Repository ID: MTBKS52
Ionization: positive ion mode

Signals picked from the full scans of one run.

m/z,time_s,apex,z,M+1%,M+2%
581.938,51,1.8e1,-,-,-
118.086,52,2.4e1,-,-,-
277.034,53,1.5e1,-,-,-
249.035,54,3.3e1,-,-,-
166.914,54,1.5e1,-,-,-
1055.318,56,4.5e1,-,-,-
1409.424,56,3.2e1,-,-,-
475.182,56,3.2e1,-,-,-
134.044,56,3.2e1,-,-,-
157.013,56,2.4e1,-,-,-
414.047,57,4.3e1,-,-,-
109.026,57,3.7e1,-,-,-
115.039,57,3.7e1,-,-,-
112.051,57,3.2e1,-,-,-
784.215,57,3.1e1,-,-,-
189.039,57,2.5e1,-,-,-
1055.826,57,2.5e1,-,-,-
187.110,57,2.1e1,-,-,-
367.120,57,2.0e1,-,-,-
217.126,57,4.4e1,-,-,-
697.234,57,2.2e1,-,-,-
120.062,57,1.2e1,-,-,-
836.129,58,4.6e1,-,-,-
673.183,58,3.1e1,-,-,-
354.107,58,2.5e1,-,-,-
1201.246,58,2.0e1,-,-,-
776.115,58,2.8e1,-,-,-
797.131,58,2.7e1,-,-,-
264.026,58,2.6e1,-,-,-
172.985,59,7.1e0,-,-,-
501.026,59,1.3e1,-,-,-
161.096,60,2.1e1,-,-,-
102.089,60,1.1e1,-,-,-
433.007,60,2.3e1,-,-,-
553.056,60,2.1e1,-,-,-
101.022,60,8.4e0,-,-,-
460.203,61,4.9e1,-,-,-
333.960,61,1.4e1,-,-,-
177.962,61,7.1e0,-,-,-
261.040,61,2.6e1,-,-,-
210.944,61,2.4e1,-,-,-
324.019,62,1.5e1,-,-,-
535.056,62,9.1e0,-,-,-
189.034,62,1.5e1,-,-,-
219.031,62,1.2e1,-,-,-
247.044,63,3.3e1,-,-,-
350.001,63,1.3e1,-,-,-
163.059,63,8.1e0,-,-,-
205.954,63,3.2e1,-,-,-
116.038,63,9.1e0,-,-,-
365.100,64,2.7e1,-,-,-
102.092,64,1.7e1,-,-,-
177.951,64,9.8e0,-,-,-
259.957,64,9.1e0,-,-,-
120.065,64,8.2e0,-,-,-
113.966,64,2.4e1,-,-,-
133.065,64,1.1e1,-,-,-
143.958,64,9.2e0,-,-,-
383.086,65,3.9e1,-,-,-
205.952,65,3.1e1,-,-,-
157.016,65,2.8e1,-,-,-
359.917,65,1.0e1,-,-,-
185.008,66,2.8e1,-,-,-
229.970,66,2.0e1,-,-,-
531.059,66,1.8e1,-,-,-
291.025,66,1.0e1,-,-,-
322.976,66,4.3e1,-,-,-
115.042,66,2.4e1,-,-,-
159.942,66,1.1e1,-,-,-
261.047,66,9.1e0,-,-,-
287.988,66,8.1e0,-,-,-
277.031,67,4.8e1,-,-,-
141.957,67,2.5e1,-,-,-
229.982,67,1.6e1,-,-,-
128.953,67,1.4e1,-,-,-
187.986,67,9.9e0,-,-,-
157.014,67,2.5e1,-,-,-
114.965,67,1.0e1,-,-,-
363.003,68,3.0e1,-,-,-
113.969,70,2.1e1,-,-,-
222.947,70,7.1e0,-,-,-
129.019,70,1.3e1,-,-,-
138.050,70,7.7e0,-,-,-
169.993,71,1.0e1,-,-,-
259.965,72,1.4e1,-,-,-
264.016,72,1.1e1,-,-,-
115.040,72,1.9e1,-,-,-
202.958,72,8.1e0,-,-,-
130.050,73,2.4e1,-,-,-
130.966,73,2.0e1,-,-,-
128.955,73,1.9e1,-,-,-
102.089,73,1.6e1,-,-,-
514.122,74,1.5e1,-,-,-
174.082,75,1.0e1,-,-,-
117.937,75,7.1e0,-,-,-
152.057,75,3.7e1,-,-,-
104.105,75,2.9e1,-,-,-
406.994,75,7.4e0,-,-,-
173.967,75,7.3e0,-,-,-
101.023,76,1.3e1,-,-,-
275.992,76,2.7e1,-,-,-
193.927,76,7.1e0,-,-,-
145.968,77,2.7e1,-,-,-
102.093,77,1.5e1,-,-,-
217.949,77,1.2e1,-,-,-
383.079,78,1.4e1,-,-,-
217.130,78,4.5e1,-,-,-
116.071,78,1.0e1,-,-,-
364.075,79,3.7e1,-,-,-
158.961,80,2.6e1,-,-,-
128.951,80,2.2e1,-,-,-
135.946,80,8.1e0,-,-,-
259.949,81,1.1e1,-,-,-
150.053,81,1.1e1,-,-,-
101.023,81,1.0e1,-,-,-
114.975,81,9.1e0,-,-,-
213.958,81,9.1e0,-,-,-
113.022,82,1.7e1,-,-,-
125.020,82,1.1e1,-,-,-
185.946,82,7.1e0,-,-,-
141.018,83,1.8e1,-,-,-
155.001,83,1.6e1,-,-,-
462.979,83,1.0e1,-,-,-
147.082,83,8.1e0,-,-,-
127.044,83,1.5e1,-,-,-
432.968,83,1.2e1,-,-,-
202.954,83,9.1e0,-,-,-
381.081,85,2.3e1,-,-,-
104.055,85,2.0e1,-,-,-
246.978,85,1.5e1,-,-,-
145.008,85,7.5e0,-,-,-
308.087,86,8.9e0,-,-,-
465.975,86,2.7e1,-,-,-
155.004,86,1.2e1,-,-,-
461.976,88,5.2e1,-,-,-
463.989,88,3.1e1,-,-,-
171.015,88,7.1e0,-,-,-
185.010,88,2.4e1,-,-,-
123.005,88,2.3e1,-,-,-
123.010,89,1.8e1,-,-,-
338.097,89,4.4e1,-,-,-
148.060,89,1.6e1,-,-,-
189.125,90,2.6e1,-,-,-
263.958,90,3.4e1,-,-,-
201.957,90,3.3e1,-,-,-
682.918,90,2.6e1,-,-,-
102.091,90,2.5e1,-,-,-
314.976,90,8.1e0,-,-,-
291.954,91,2.6e1,-,-,-
229.155,91,4.3e1,-,-,-
287.984,91,2.9e1,-,-,-
175.110,92,1.3e1,-,-,-
281.061,92,7.1e0,-,-,-
335.938,93,1.8e1,-,-,-
117.934,94,1.1e1,-,-,-
113.964,94,4.2e1,-,-,-
130.968,94,2.7e1,-,-,-
381.073,95,8.1e0,-,-,-
139.963,95,1.0e1,-,-,-
130.049,96,4.4e1,-,-,-
189.033,96,9.1e0,-,-,-
228.968,97,4.2e1,-,-,-
145.929,97,1.2e1,-,-,-
152.060,97,8.1e0,-,-,-
211.967,98,2.6e1,-,-,-
143.958,98,1.7e1,-,-,-
115.961,98,7.6e0,-,-,-
135.944,100,1.3e1,-,-,-
143.956,101,2.1e1,-,-,-
104.107,101,8.1e0,-,-,-
102.090,102,1.9e1,-,-,-
385.093,102,7.1e0,-,-,-
128.951,103,2.9e1,-,-,-
117.937,107,1.7e1,-,-,-
538.131,109,1.0e1,-,-,-
643.176,109,2.3e1,-,-,-
155.002,109,1.6e1,-,-,-
114.967,111,1.2e1,-,-,-
169.011,111,7.1e0,-,-,-
229.161,112,2.8e1,-,-,-
166.061,113,3.9e1,-,-,-
130.051,113,3.1e1,-,-,-
275.566,113,2.6e1,-,-,-
667.082,113,1.4e1,-,-,-
148.046,113,1.0e1,-,-,-
298.563,113,3.2e1,-,-,-
213.982,113,3.2e1,-,-,-
277.031,113,9.1e0,-,-,-
189.956,114,3.8e1,-,-,-
219.136,114,2.8e1,-,-,-
241.155,114,2.3e1,-,-,-
137.075,114,1.9e1,-,-,-
218.953,114,8.1e0,-,-,-
145.969,115,1.5e1,-,-,-
188.050,115,1.0e1,-,-,-
141.014,115,8.6e0,-,-,-
130.969,116,3.6e1,-,-,-
189.120,116,1.7e1,-,-,-
170.044,116,4.7e1,-,-,-
102.092,116,1.9e1,-,-,-
